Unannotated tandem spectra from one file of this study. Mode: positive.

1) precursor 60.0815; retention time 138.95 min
M/Z          height
-------------------------
44.0499      999
45.0577      280
60.0814      203
43.0183      77
42.0347      36
43.0282      33

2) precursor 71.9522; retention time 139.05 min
M/Z          height
-------------------------
71.9515      999
44.0503      209
55.9573      175
42.0340      79
57.0547      38
55.0524      32
55.9345      28

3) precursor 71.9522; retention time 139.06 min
M/Z          height
-------------------------
71.9519      999
44.0498      352
55.9565      180
42.0335      140
56.0494      114
57.0574      55
42.1633      14
40.0388      13
55.9360      12
65.9445      11

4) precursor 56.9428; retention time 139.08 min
M/Z          height
-------------------------
56.9426      999
42.0343      86

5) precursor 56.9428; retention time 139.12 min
M/Z          height
-------------------------
55.9347      999
56.9425      309
56.9651      109
56.0492      32
57.0530      10
55.9635      10
55.9932      5

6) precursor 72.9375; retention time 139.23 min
M/Z          height
-------------------------
55.9348      999
72.9371      947
45.0341      194
44.0500      67
56.0498      46
41.0380      36
43.0174      32

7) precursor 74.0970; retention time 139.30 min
M/Z          height
-------------------------
46.0657      999
44.0501      436
74.0966      153

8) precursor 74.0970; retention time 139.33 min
M/Z          height
-------------------------
46.0656      999
44.0501      349
74.0966      179
45.0577      54

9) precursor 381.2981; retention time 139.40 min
M/Z          height
-------------------------
381.2986     999
172.8613     122
156.9522     110
215.8996     75
41.0393      71
171.9650     68
268.9369     66
321.0257     58
306.8288     55
73.0395      53
346.3396     52
340.2027     52
90.9760      52
227.0506     44
126.9802     42
287.0090     40
117.9572     40
204.8912     39
142.1573     34
264.1052     33
185.0517     30
273.0163     29
199.0396     28
99.9884      26
212.9982     26
244.8615     26
350.2300     26
174.9869     25

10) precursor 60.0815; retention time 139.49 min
M/Z          height
-------------------------
44.0501      999
45.0580      256
60.0813      142
43.0181      77

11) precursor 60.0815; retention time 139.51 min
M/Z          height
-------------------------
44.0499      999
60.0814      340
45.0577      290
43.0180      56

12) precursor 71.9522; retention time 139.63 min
M/Z          height
-------------------------
71.9520      999
55.9568      273
44.0503      108
43.0538      77
57.0570      73
42.0326      34
40.1615      17
40.0104      13
40.1050      13
40.0016      13

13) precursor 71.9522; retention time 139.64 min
M/Z          height
-------------------------
71.9519      999
44.0502      402
55.9576      214
42.0343      144
55.9348      88
41.0433      18
40.2108      17
53.9373      15

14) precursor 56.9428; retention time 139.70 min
M/Z          height
-------------------------
55.9348      999
56.9418      242
56.9644      129
56.0513      78
56.0777      7
56.0253      5

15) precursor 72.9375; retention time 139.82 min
M/Z          height
-------------------------
72.9371      999
55.9345      606
45.0340      106
44.0136      40
43.0545      24

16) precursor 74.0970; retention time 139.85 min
M/Z          height
-------------------------
46.0655      999
44.0500      280
74.0962      129

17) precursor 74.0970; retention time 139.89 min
M/Z          height
-------------------------
46.0655      999
44.0500      319
74.0962      173
45.0577      50

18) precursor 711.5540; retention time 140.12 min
M/Z          height
-------------------------
343.2242     999
75.1003      158
74.0941      135
611.0074     70
706.8621     62
46.0658      53
525.2769     50
431.8608     49
249.0629     40
552.7801     33

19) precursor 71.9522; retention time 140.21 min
M/Z          height
-------------------------
71.9517      999
44.0502      209
44.0123      72
57.0562      67
56.0493      63
53.9381      48
70.0661      36
55.9340      26
57.1205      10

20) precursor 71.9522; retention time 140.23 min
M/Z          height
-------------------------
71.9514      999
44.0500      360
55.9576      132
57.0564      97
42.0342      81
44.0124      58
41.0377      45
55.9340      28
56.0249      24
56.0511      22

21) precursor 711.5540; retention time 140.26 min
M/Z          height
-------------------------
711.5638     999
343.2199     62
119.0850     24
133.0833     16
151.0744     14
572.0725     13
564.9509     13
565.0385     12
637.8696     12
643.1252     11
665.2162     9
74.0979      9
696.6602     9
455.4277     7
540.0854     7
441.2974     7
490.7312     6
345.3364     6
380.9145     6
546.8749     5

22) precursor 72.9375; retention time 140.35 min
M/Z          height
-------------------------
72.9370      999
55.9347      675
45.0341      178
43.0181      33
41.0399      29
41.0134      27

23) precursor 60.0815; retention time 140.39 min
M/Z          height
-------------------------
44.0501      999
45.0577      377
60.0812      180
43.0186      33

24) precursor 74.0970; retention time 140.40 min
M/Z          height
-------------------------
46.0657      999
44.0501      300
74.0965      242

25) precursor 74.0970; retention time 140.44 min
M/Z          height
-------------------------
46.0655      999
44.0497      336
74.0965      238
45.0579      40

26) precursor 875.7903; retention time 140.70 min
M/Z          height
-------------------------
576.5049     999
602.5207     560
875.7856     503
575.5018     451
578.5199     408
604.5356     379
577.5162     312
603.5309     143
858.7602     141
601.5185     140
605.5371     74
579.5230     65
95.0847      56
264.2417     49
313.2708     37
340.2922     33
263.2384     30

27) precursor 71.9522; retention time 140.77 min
M/Z          height
-------------------------
71.9524      999
55.9569      155
44.0508      65
55.9338      64
56.0487      32
42.0343      22
70.0640      21
56.9655      15
56.9340      9

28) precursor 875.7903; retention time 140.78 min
M/Z          height
-------------------------
576.5045     999
875.7854     595
602.5192     590
578.5210     580
575.5023     485
604.5345     403
577.5149     273
601.5173     222
603.5297     160
858.7665     78
313.2758     40
579.5294     39
265.2522     35
263.2379     34

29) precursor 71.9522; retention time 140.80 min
M/Z          height
-------------------------
71.9517      999
44.0499      124
55.9576      106
42.0341      89
55.9349      40
57.0577      40
41.0398      29
40.0350      26
40.1933      21
56.0481      17
40.0498      15
40.5071      10

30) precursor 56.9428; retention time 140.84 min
M/Z          height
-------------------------
56.9425      999
42.0334      85

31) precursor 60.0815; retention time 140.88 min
M/Z          height
-------------------------
44.0500      999
45.0576      203
60.0809      180
43.0181      94
43.0287      44

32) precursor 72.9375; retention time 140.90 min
M/Z          height
-------------------------
72.9372      999
55.9347      841
45.0338      104
58.0640      64
43.0180      34
41.0380      31

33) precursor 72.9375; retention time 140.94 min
M/Z          height
-------------------------
55.9345      999
72.9371      692
45.0342      284
41.0392      137
43.0193      102
44.0129      73
42.0341      62
58.0650      31
43.0312      31

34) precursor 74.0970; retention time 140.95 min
M/Z          height
-------------------------
46.0656      999
44.0500      326
74.0966      215
45.0581      69

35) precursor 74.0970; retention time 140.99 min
M/Z          height
-------------------------
46.0655      999
44.0501      241
74.0968      209
45.0574      55

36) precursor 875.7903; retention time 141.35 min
M/Z          height
-------------------------
602.5213     999
576.5065     837
578.5219     729
875.7866     611
577.5163     424
575.5018     412
601.5179     368
603.5255     94
858.7612     87
263.2357     67
579.5245     54
264.2405     47
604.5342     44
245.2247     32

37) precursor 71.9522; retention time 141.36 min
M/Z          height
-------------------------
71.9517      999
55.9574      331
44.0500      232
55.9343      87
41.0378      33
40.0368      13
40.2504      11

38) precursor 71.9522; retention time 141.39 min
M/Z          height
-------------------------
71.9524      999
44.0500      195
55.9353      186
55.9573      137
43.0170      44
43.9515      36
57.0575      16
70.0600      14

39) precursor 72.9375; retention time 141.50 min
M/Z          height
-------------------------
72.9372      999
55.9347      564
45.0342      106
43.0184      87
42.0333      28
43.0552      23
58.0399      18

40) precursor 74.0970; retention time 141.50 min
M/Z          height
-------------------------
46.0656      999
44.0502      381
74.0964      160
45.0574      38

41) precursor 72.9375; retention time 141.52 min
M/Z          height
-------------------------
72.9371      999
55.9346      993
45.0340      163
43.0184      73
42.0340      30
45.0571      30

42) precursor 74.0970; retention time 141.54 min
M/Z          height
-------------------------
46.0657      999
44.0501      334
74.0964      285
45.0577      50

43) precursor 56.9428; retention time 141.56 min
M/Z          height
-------------------------
55.9347      999
56.9415      214
56.9660      100
57.0537      15
56.0480      5

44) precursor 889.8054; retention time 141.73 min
M/Z          height
-------------------------
889.7996     999
576.5041     34
136.0606     33
46.0650      32
60.0790      28
577.5133     25
602.5152     22
617.5035     20
727.2075     19
822.0613     19
753.9309     18
744.8566     17
369.3446     17
591.4969     17
733.0694     17
601.5257     16
858.0400     13
578.5257     13
747.6061     12
857.0950     12
90.9789      11
858.1950     10
363.3020     10
441.2943     9
440.2830     8
812.6809     7
857.4717     7
161.1895     6

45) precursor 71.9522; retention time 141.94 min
M/Z          height
-------------------------
71.9517      999
55.9347      106
55.9566      88
44.0491      75
57.0583      69
42.0328      21
40.0219      19
40.0590      18
56.1216      14
40.0540      13
42.4801      12

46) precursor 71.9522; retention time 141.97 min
M/Z          height
-------------------------
71.9518      999
44.0501      295
55.9342      180
55.9570      130
43.0542      61
42.0347      47
41.0264      33
53.9645      32
56.9631      23
55.0166      16
40.0434      11

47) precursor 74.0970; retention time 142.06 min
M/Z          height
-------------------------
46.0656      999
74.0962      190
44.0498      179
45.0577      49

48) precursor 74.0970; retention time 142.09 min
M/Z          height
-------------------------
46.0657      999
44.0501      380
74.0968      243
45.0570      35

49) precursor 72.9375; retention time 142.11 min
M/Z          height
-------------------------
72.9372      999
55.9345      903
45.0338      196
43.0180      92
43.0540      30

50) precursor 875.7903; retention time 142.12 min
M/Z          height
-------------------------
602.5210     999
576.5061     887
578.5209     843
875.7862     717
577.5155     442
575.5012     414
601.5168     395
858.7604     96
603.5239     85
263.2368     78
579.5218     65
95.0854      40
264.2394     32
265.2508     31

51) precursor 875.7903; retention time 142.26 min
M/Z          height
-------------------------
602.5214     999
578.5209     908
576.5049     842
875.7870     731
577.5164     514
575.5021     451
601.5168     429
858.7584     147
603.5234     110
263.2362     104
579.5276     65
245.2262     36

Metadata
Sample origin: Homo sapiens
Mass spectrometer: 6545 Q-TOF LC/MS
Study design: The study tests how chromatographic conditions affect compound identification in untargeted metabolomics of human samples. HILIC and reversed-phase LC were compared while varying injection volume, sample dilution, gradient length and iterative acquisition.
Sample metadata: dose: 10 uL injection
Data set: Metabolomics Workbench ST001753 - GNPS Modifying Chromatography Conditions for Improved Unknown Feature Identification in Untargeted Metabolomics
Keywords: GNPS
